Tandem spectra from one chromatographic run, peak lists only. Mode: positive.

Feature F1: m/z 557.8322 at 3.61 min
strong (>30%): 557.8285 549.3192 133.0836 89.0582 177.1126 549.8267
medium (5-30%): 188.1030 232.1294 210.1183 546.8439 276.1557 144.0754 550.3264 221.1389 265.1630 547.3370 166.0922 538.3250

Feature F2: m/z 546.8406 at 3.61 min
strong (>30%): 133.0850 89.0582 177.1120 188.1030
medium (5-30%): 166.0918 545.2855 232.1316 124.0781 144.0764 199.1254 210.1171 134.0889 546.8438 287.1810 221.1348 538.8357 427.1893 265.1708

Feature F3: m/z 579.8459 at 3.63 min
strong (>30%): 579.8444 571.8323 89.0602 133.0852 177.1114 571.3367 166.0900
medium (5-30%): 144.0771 193.0464 577.3624 572.3372 124.0782 221.1381 568.8469 577.8952 563.2712 560.3479 276.1531

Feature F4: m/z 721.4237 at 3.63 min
strong (>30%): 89.0587 133.0850 177.1090
medium (5-30%): 718.9222 710.3942 718.3673 87.0413 518.7489 111.0353 243.1235 95.0482 271.1562 415.2520 719.4142 711.4045 419.2406 254.0989 287.1421

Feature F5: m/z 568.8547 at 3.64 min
strong (>30%): 133.0850 177.1117 89.0595 221.1382 567.3005 144.0780
medium (5-30%): 166.0891 188.1054 232.1316 254.1414 210.1164 199.1270 265.1648 102.0682 327.1953 155.0962 131.0693 560.3455

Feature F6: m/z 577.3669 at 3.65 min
strong (>30%): 133.0835 571.3321 89.0612 569.3500 577.3693 177.1132 560.3447 571.8303 254.1453
medium (5-30%): 144.0782 134.0871 193.0480 568.8442 188.1043 221.1395 131.0694 237.0757 210.1206

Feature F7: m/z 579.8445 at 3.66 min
strong (>30%): 133.0843 177.1113 89.0586 221.1394 571.3279
medium (5-30%): 199.1258 265.1660 579.8477 237.0749 166.0884 568.8541 188.1008 193.0476 577.3631 232.1273 571.8420 563.2766 569.3537

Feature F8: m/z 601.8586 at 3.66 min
strong (>30%): 601.8607 89.0588 133.0842 177.1134 593.8477
medium (5-30%): 593.3446 599.3774 232.1283 144.0766 87.0419 599.8801 591.3687 221.1375 590.8618 243.1554 166.0890 594.8474 582.3572

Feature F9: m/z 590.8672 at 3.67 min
strong (>30%): 89.0585 133.0851 177.1123
medium (5-30%): 221.1407 590.8704 166.0879 589.3203 254.1414 283.1757 144.0753 188.1022 102.0675 124.0821 421.2313 199.1278 232.1346 327.2108 90.0635

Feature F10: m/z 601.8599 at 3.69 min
strong (>30%): 133.0846 89.0597 177.1114
medium (5-30%): 221.1397 601.8588 593.3483 593.8510 243.1517 590.8739 591.8808 276.1523 599.3847 124.0801 232.1288 155.1006 591.3752 210.1151 599.8843

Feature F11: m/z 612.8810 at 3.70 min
strong (>30%): 133.0850 177.1112 89.0591 166.0905 611.3276
medium (5-30%): 468.2511 344.1744 243.1516 612.8778 254.1425 221.1427 155.0979 593.3420 232.1331 199.1270 144.0789 594.3351 188.1008

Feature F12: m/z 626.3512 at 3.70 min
strong (>30%): 623.0322 626.3514
medium (5-30%): 624.0343 623.8762 624.3736 541.0097 89.0592 133.0847 622.0349 615.3636 331.9537 177.1115
weak (<5%): 559.0197 245.9335 221.1381 623.3361 622.9357 456.9935

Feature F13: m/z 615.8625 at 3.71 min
strong (>30%): 133.0849 89.0584 177.1116
medium (5-30%): 188.1030 87.0434 166.0891 243.9441 232.1286 612.8863 144.0749 221.1415 210.1172 131.0680 345.1747 298.1717 540.0138 265.1661 309.1902

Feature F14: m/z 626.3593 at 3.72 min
strong (>30%): 623.0317
medium (5-30%): 624.0319 133.0862 177.1108 623.8757 541.0081 89.0586 478.9923 624.3767 221.1372
weak (<5%): 615.3540 265.1659 615.8558 622.0272 269.9390 393.9717 254.1426 540.0062

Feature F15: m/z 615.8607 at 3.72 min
strong (>30%): 133.0851 89.0604 166.0903 177.1138 247.9329 210.1203
medium (5-30%): 613.3422 221.1359 594.3316 331.9568 287.9433 558.0128 254.1452 265.1660 469.2525 612.8915 413.9784 144.0778

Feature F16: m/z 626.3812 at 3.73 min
strong (>30%): 623.0317
medium (5-30%): 624.0345 133.0849 177.1115 89.0604 221.1380 623.8732 541.0056 155.1007
weak (<5%): 199.1250 245.9346 243.1521 265.1664 622.0296 615.3547 476.9971 246.9195 456.9904

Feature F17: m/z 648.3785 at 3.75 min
strong (>30%): 133.0846 89.0584 221.1393 177.1135 645.8826 404.2745 646.3929
medium (5-30%): 637.3635 193.0520 559.3655 144.0786 210.1169 228.1235 199.1210 197.1198 102.0698 239.1433 645.4131

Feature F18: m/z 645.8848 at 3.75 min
strong (>30%): 645.8907 133.0860 89.0585 177.1102 644.0208 643.4093 221.1358 643.9263 637.8766
medium (5-30%): 87.0427 634.8939 155.0987 265.1668 637.3719 102.0671 638.3704 199.1221 309.1904

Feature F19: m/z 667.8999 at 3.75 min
strong (>30%): 667.9059 665.4107 89.0586 177.1133 193.0443 133.0837 659.3835 237.0772 659.8846 144.0744
medium (5-30%): 656.9135 657.4130 317.6918 188.0944 660.3898 468.2448 215.1069 369.1579

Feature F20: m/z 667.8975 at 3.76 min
strong (>30%): 667.8948 177.1127 89.0575 133.0860
medium (5-30%): 659.8765 665.4179 656.9238 665.9229 221.1348 199.1279 657.4026 666.3127 660.3843 193.0475 658.4191 622.0341 232.1264 276.1596

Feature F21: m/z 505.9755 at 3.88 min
strong (>30%): 133.0848 89.0597 177.1108 504.3294 155.0977
medium (5-30%): 124.0821 487.2992 80.0534 503.2234 504.2503 102.0669 144.0764 175.0975 503.3119 173.0927 221.1442 178.1108 503.3579

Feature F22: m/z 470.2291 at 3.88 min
strong (>30%): 345.1432
medium (5-30%): 468.3065 346.1492 470.2260 161.1313 119.0832 156.0784 213.0986 429.2682
weak (<5%): 263.1324 251.1352 317.1498 347.1480 343.0991 348.1390 132.0774 212.1235 240.9838

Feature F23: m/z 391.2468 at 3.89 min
strong (>30%): 373.2385 355.2622 297.1823
medium (5-30%): 389.2470 391.2440 374.2365 337.2231 337.2432 266.1086 213.1318 374.2820 222.1366 279.2086 205.0959 326.1533 197.1307 126.0956 195.1206

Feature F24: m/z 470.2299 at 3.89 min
strong (>30%): 345.1450 468.3059
medium (5-30%): 470.2339 346.1467 355.2666 317.1548 180.1071 451.2486 429.2552 452.3311
weak (<5%): 166.1280 200.1390 327.1408 406.3797 435.3251 310.1363 413.6984 290.0979

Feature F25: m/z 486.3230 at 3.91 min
strong (>30%): 486.3212
medium (5-30%): 468.3094 484.3109 469.3058 450.2986 465.2640 484.2006 426.2961 248.0946 195.1150
weak (<5%): 211.1454 290.7379 390.3055 170.1253 177.1149 299.2496 483.7567 176.0755

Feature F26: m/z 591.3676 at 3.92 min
strong (>30%): 470.2656 345.1806
medium (5-30%): 346.1850 166.0880 344.1730 471.2619 285.1567 388.2840 180.1002
weak (<5%): 178.0895 213.1396 343.1656 303.1721 272.1498 211.1223 271.1442 225.1410 470.1494

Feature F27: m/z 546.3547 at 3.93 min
strong (>30%): 546.3492 543.3125
medium (5-30%): 156.0739 133.0876 544.3250 166.0905 428.2927 199.1503 203.1410 510.3184 110.0680 543.2750 171.1138 146.0917 529.3414 441.0880 340.1288 450.6628

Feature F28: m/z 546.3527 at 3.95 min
strong (>30%): 546.3542
medium (5-30%): 544.3309 156.0725 199.1290 543.3052 255.1764 428.2794 544.2902 493.2979 493.3191 379.1586 122.0673 80.0526 173.0930 527.2561 448.7184 353.2527 211.0649

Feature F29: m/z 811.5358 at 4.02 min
strong (>30%): 407.2789 389.2688 405.2635 353.2469 387.2531
medium (5-30%): 408.2834 371.2585 369.2408 307.2421 354.2516 325.2524 388.2564 390.2733 406.2667 351.2326 335.2361 341.2478 323.2375

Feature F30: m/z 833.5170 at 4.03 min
strong (>30%): 427.2454 429.2608
medium (5-30%): 428.2495 430.2650 407.2808 833.5164
weak (<5%): 389.2679 628.8815 628.3818 831.5024 353.2470 627.3722 408.2837 371.2567 629.3885 424.3057 425.2451 425.3052

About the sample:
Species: Homo sapiens
MS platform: maXis impact HD
Sample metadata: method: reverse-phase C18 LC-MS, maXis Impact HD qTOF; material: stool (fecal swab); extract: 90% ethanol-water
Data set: American Gut Phase 1 - Metabolomics
